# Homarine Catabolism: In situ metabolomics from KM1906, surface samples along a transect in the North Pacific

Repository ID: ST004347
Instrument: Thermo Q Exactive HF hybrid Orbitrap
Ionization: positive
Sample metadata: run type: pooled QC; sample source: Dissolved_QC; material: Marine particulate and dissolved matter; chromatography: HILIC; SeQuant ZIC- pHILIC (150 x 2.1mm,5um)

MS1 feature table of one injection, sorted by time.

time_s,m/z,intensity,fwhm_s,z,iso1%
135,265.061,7.8e4,6,-,-
135,178.086,7.5e4,6,-,-
135,184.097,7.3e4,12,-,-
135,142.086,7.1e4,20,-,-
135,211.108,7.0e4,6,-,-
135,204.066,6.8e4,6,-,-
135,202.050,6.7e4,6,-,-
135,199.050,6.6e4,26,-,-
135,195.113,6.6e4,8,-,-
135,149.071,6.5e4,5,-,-
135,139.087,6.5e4,14,-,-
135,267.077,6.5e4,6,-,-
135,249.066,6.3e4,6,-,-
135,197.129,6.3e4,7,-,-
135,225.135,6.1e4,5,-,-
135,183.113,6.0e4,14,-,-
135,192.102,5.9e4,7,-,-
135,187.087,5.8e4,6,-,-
135,217.061,5.8e4,6,-,-
135,208.097,5.6e4,6,-,-
135,264.181,5.6e4,6,-,-
135,210.113,5.5e4,5,-,-
135,169.076,5.4e4,9,-,-
135,196.097,5.3e4,6,-,-
135,213.124,5.3e4,5,-,-
135,159.102,5.2e4,5,-,-
135,290.208,5.0e4,4,-,-
135,216.123,5.0e4,11,-,-
135,230.970,5.0e4,8,-,-
135,93.071,5.0e4,6,-,-
135,169.098,4.7e4,7,-,-
135,127.087,4.7e4,7,-,-
135,187.097,4.7e4,4,-,-
135,255.076,4.7e4,10,-,-
135,170.154,4.6e4,6,-,-
135,240.078,4.5e4,7,-,-
135,254.046,4.5e4,6,-,-
135,203.082,4.5e4,5,-,-
135,212.128,4.4e4,16,-,-
135,243.077,4.3e4,5,-,-
135,228.160,4.2e4,4,-,-
135,222.113,4.2e4,16,-,-
135,136.040,4.2e4,9,-,-
135,159.113,4.1e4,5,-,-
135,230.045,4.1e4,6,-,-
135,106.066,3.9e4,13,-,-
135,165.091,3.9e4,9,-,-
135,238.144,3.8e4,6,-,-
135,149.096,3.6e4,6,-,-
135,292.061,3.6e4,9,-,-
135,244.264,3.4e4,17,-,-
135,180.021,3.3e4,7,-,-
135,257.056,3.2e4,6,-,-
135,176.071,3.1e4,8,-,-
135,313.176,3.1e4,24,-,-
135,421.093,3.1e4,4,-,-
135,155.082,3.0e4,9,-,-
135,185.071,2.9e4,6,-,-
135,167.082,2.9e4,10,-,-
135,191.111,2.9e4,35,-,-
135,237.124,2.9e4,6,-,-
135,181.123,2.8e4,10,-,-
135,219.048,2.7e4,21,-,-
135,185.129,2.7e4,21,-,-
135,163.087,2.5e4,11,-,-
135,182.082,2.5e4,6,-,-
135,316.165,2.5e4,19,-,-
136,248.164,1.0e5,4,-,-
136,230.248,1.0e5,11,-,-
136,141.114,9.6e4,30,-,-
136,169.086,9.0e4,5,-,-
136,204.123,7.5e4,5,-,-
136,164.071,7.4e4,7,-,-
136,215.045,7.2e4,5,-,-
136,256.166,6.6e4,6,-,-
136,315.301,6.1e4,12,-,-
136,202.144,5.8e4,6,-,-
136,82.066,5.3e4,7,-,-
136,173.129,5.3e4,7,-,-
136,193.134,5.1e4,8,-,-
136,228.123,4.7e4,6,-,-
136,271.997,4.6e4,5,-,-
136,128.050,4.6e4,6,-,-
136,237.066,4.4e4,5,-,-
136,166.050,4.3e4,30,-,-
136,132.122,4.0e4,6,-,-
136,181.097,4.0e4,13,-,-
136,178.050,4.0e4,5,-,-
136,111.045,4.0e4,5,-,-
136,329.280,3.9e4,57,-,-
136,128.071,3.8e4,20,-,-
136,316.285,3.7e4,6,-,-
136,192.066,3.0e4,5,-,-
136,77.039,2.9e4,56,-,-
136,109.077,2.6e4,38,-,-
137,280.176,6.8e4,6,-,-
137,315.158,3.8e4,6,-,-
137,216.095,3.7e4,61,-,-
137,145.097,3.3e4,3,-,-
137,157.170,2.8e4,81,-,-
138,217.107,8.0e4,10,-,-
138,252.144,3.6e4,5,-,-
138,88.096,2.7e4,20,-,-
139,104.108,2.2e4,4,-,-
139,133.134,3.6e4,112,-,-
139,123.041,2.3e4,25,-,-
140,168.946,3.5e4,31,-,-
140,328.165,3.3e4,14,-,-
140,230.085,2.6e4,48,-,-
141,139.018,5.2e4,34,-,-
141,236.113,2.5e4,45,-,-
141,417.050,1.9e4,46,-,-
142,170.072,9.3e4,24,-,-
142,156.991,2.5e4,57,-,-
142,149.117,2.5e4,60,-,-
142,193.095,1.9e4,10,-,-
142,227.304,1.8e4,7,-,-
143,111.056,8.3e4,19,-,-
143,90.111,2.1e4,15,-,-
143,278.903,1.9e4,23,-,-
143,384.146,1.8e4,18,-,-
143,75.094,1.8e4,7,-,-
144,251.223,1.9e4,31,-,-
145,163.050,7.8e4,22,-,-
145,212.033,3.1e4,34,-,-
145,185.165,2.0e4,11,-,-
146,72.045,3.1e4,24,-,-
147,124.040,3.8e4,13,-,-
147,223.957,2.2e4,9,-,-
147,169.097,1.9e4,6,-,-
148,256.059,2.7e4,41,-,-
148,267.077,2.1e4,8,-,-
148,226.211,2.1e4,16,-,-
148,261.144,2.0e4,13,-,-
149,192.096,4.3e4,44,-,-
149,94.029,2.5e4,17,-,-
149,136.062,2.4e4,37,-,-
149,166.975,2.0e4,12,-,-
150,148.059,7.7e4,40,-,-
150,398.995,5.3e4,12,-,-
150,158.081,4.4e4,25,-,-
150,111.067,2.5e4,20,-,-
150,297.042,2.1e4,8,-,-
150,95.019,1.7e4,8,-,-
151,187.050,7.3e4,35,-,-
151,315.191,4.5e4,44,-,-
151,400.992,2.7e4,8,-,-
151,357.968,2.6e4,11,-,-
151,318.301,1.9e4,9,-,-
152,237.912,4.7e4,7,-,-
152,103.956,4.7e4,9,-,-
152,130.967,4.4e4,11,-,-
152,227.299,2.0e4,23,-,-
152,164.067,1.7e4,20,-,-
153,151.012,4.1e4,17,-,-
153,105.954,2.5e4,9,-,-
153,384.979,2.1e4,18,-,-
153,145.979,1.9e4,8,-,-
153,135.056,3.5e4,18,-,-
154,234.918,3.7e4,21,-,-
154,162.033,3.7e4,15,-,-
154,208.181,2.2e4,38,-,-
156,163.039,3.1e4,16,-,-
157,208.170,1.7e4,23,-,-
158,359.243,9.6e4,48,-,-
158,202.975,4.9e4,15,-,-
158,360.248,4.2e4,44,-,-
158,124.097,3.6e4,16,-,-
158,358.235,2.2e4,61,-,-
158,314.148,1.8e4,35,-,-
158,117.066,1.8e4,10,-,-
158,184.038,1.7e4,26,-,-
159,243.055,2.5e4,30,-,-
159,121.040,2.2e4,34,-,-
159,111.067,2.2e4,6,-,-
159,193.102,2.0e4,9,-,-
159,159.158,2.0e4,13,-,-
159,104.108,1.7e4,30,-,-
161,141.114,7.7e4,12,-,-
161,84.056,3.8e4,17,-,-
161,60.058,2.4e4,6,-,-
161,184.061,2.2e4,21,-,-
161,88.022,1.8e4,21,-,-
162,447.348,2.1e4,9,-,-
162,98.051,1.8e4,5,-,-
163,212.212,1.8e4,41,-,-
164,157.097,2.3e4,37,-,-
164,475.110,2.0e4,83,-,-
166,182.118,1.8e4,21,-,-
167,141.114,8.2e4,42,-,-
167,97.042,2.1e4,22,-,-
168,243.207,2.0e4,177,-,-
168,102.059,2.0e4,15,-,-
168,227.295,1.9e4,24,-,-
168,98.052,1.7e4,14,-,-
169,227.201,1.7e4,21,-,-
170,438.380,2.0e4,35,-,-
171,91.051,1.8e4,12,-,-
172,137.035,2.3e4,21,-,-
172,288.113,2.3e4,45,-,-
